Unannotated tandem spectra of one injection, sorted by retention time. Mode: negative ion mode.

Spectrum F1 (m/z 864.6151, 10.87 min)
60.943;100
213.014;55
327.234;73
701.380;69

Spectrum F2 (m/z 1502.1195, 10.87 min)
140.011;5
196.037;4
255.233;38
281.249;100
452.279;2
478.295;3
709.397;4
716.526;9
742.539;3

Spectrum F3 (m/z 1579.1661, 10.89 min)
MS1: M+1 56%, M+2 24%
140.012;6
152.996;6
172.010;6
196.038;9
243.700;6
255.234;51
256.236;16
261.028;6
269.250;56
270.252;11
279.233;44
280.235;14
281.249;97
282.251;20
283.233;7
283.265;100
284.265;23
297.281;8
303.233;60
304.237;14
329.249;59
330.252;18
349.274;12
585.333;6
701.853;14
732.565;7
1024.553;7
1435.419;7

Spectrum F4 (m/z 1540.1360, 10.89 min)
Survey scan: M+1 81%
110.861;2
140.011;10
196.038;5
253.462;2
255.231;9
259.243;11
269.246;6
281.249;5
283.265;77
303.233;100
308.562;2
329.246;10
480.310;10
709.738;5
709.885;4
766.544;18
983.431;3

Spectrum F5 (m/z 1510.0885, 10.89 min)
140.011;8
196.038;3
255.231;8
259.242;4
277.216;4
281.249;100
283.265;32
295.038;3
301.709;9
302.422;3
303.197;3
303.233;45
329.246;5
373.409;3
452.347;3
480.314;3
545.094;3
596.748;3
648.155;3
709.588;5
742.545;4
766.542;5
912.572;4

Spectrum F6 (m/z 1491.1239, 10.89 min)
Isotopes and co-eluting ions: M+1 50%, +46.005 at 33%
140.011;3
196.038;2
255.233;23
256.237;5
281.249;100
282.253;28
301.708;4
709.597;2
716.527;3
717.530;3
742.547;3
743.543;2

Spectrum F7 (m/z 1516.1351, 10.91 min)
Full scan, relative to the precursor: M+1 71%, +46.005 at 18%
140.011;3
196.037;2
281.249;100
283.263;4
284.267;3
303.233;9
304.235;4
478.294;3
742.542;8

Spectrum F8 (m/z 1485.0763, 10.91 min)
140.011;20
196.038;11
206.256;7
248.965;7
255.233;39
256.237;10
281.249;100
282.252;33
283.265;56
284.268;16
301.715;14
303.233;84
304.235;23
502.692;7
521.037;7
679.297;8
709.819;22

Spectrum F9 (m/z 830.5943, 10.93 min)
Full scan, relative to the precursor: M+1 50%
60.941;13
90.120;5
151.166;7
255.233;8
279.234;100
281.249;47
283.265;36
320.207;6
373.267;6
642.928;6
702.203;9

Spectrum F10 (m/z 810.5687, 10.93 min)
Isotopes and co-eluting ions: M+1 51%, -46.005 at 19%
60.942;7
61.987;7
69.885;3
78.958;7
122.108;4
124.996;3
140.011;6
152.996;7
189.236;3
196.038;4
228.265;3
269.249;4
281.249;100
283.264;14
301.707;9
349.231;3
349.275;70
478.295;4
702.538;4
702.659;4
742.543;4
742.687;3

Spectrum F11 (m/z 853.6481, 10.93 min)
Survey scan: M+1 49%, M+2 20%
60.941;11
78.958;100
168.043;63
471.242;5
702.014;8
793.622;41

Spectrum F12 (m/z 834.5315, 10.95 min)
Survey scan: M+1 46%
60.942;6
60.945;4
67.044;3
78.958;32
96.969;4
152.995;46
164.034;3
226.750;3
249.970;3
283.231;5
283.265;100
303.234;10
327.234;6
419.257;18
437.267;7
518.877;3
703.053;4
703.176;6
802.116;3

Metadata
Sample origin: Danio rerio
Acquired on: Thermo Q Exactive HF-X Orbitrap
Study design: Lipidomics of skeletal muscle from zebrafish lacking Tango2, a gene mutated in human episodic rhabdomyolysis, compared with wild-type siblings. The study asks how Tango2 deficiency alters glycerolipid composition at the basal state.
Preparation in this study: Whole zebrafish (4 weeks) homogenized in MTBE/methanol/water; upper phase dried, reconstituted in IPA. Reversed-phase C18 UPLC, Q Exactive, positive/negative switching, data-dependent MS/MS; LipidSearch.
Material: muscle
Genotype: wild type
Time: 4 weeks
Method: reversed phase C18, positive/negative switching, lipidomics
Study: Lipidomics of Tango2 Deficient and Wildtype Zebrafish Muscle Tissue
